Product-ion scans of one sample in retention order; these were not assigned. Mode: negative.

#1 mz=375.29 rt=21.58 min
(375.2900, 999)

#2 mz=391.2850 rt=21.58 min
(391.2850, 999)

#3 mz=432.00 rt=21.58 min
(432.0000, 999)

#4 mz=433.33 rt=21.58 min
(433.3300, 999)

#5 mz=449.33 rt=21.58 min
(449.3300, 999)

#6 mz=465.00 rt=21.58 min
(465.0000, 999)

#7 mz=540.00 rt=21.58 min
(540.0000, 999)

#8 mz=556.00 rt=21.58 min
(556.0000, 999)

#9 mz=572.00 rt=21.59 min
(572.0000, 999)

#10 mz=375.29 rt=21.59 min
(375.2900, 999)

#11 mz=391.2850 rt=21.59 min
(391.2850, 999)

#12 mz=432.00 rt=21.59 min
(432.0000, 999)

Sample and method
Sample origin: Mus musculus
MS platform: Thermo TSQ Quantiva
This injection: material: Gallbladder; treatment: choline-deficient high-fat diet (CDAHFD) for 8 weeks; method: bile acid analysis, targeted LC-MS; genotype: wild type (TCF7L2 LoxP/LoxP control)
Dataset: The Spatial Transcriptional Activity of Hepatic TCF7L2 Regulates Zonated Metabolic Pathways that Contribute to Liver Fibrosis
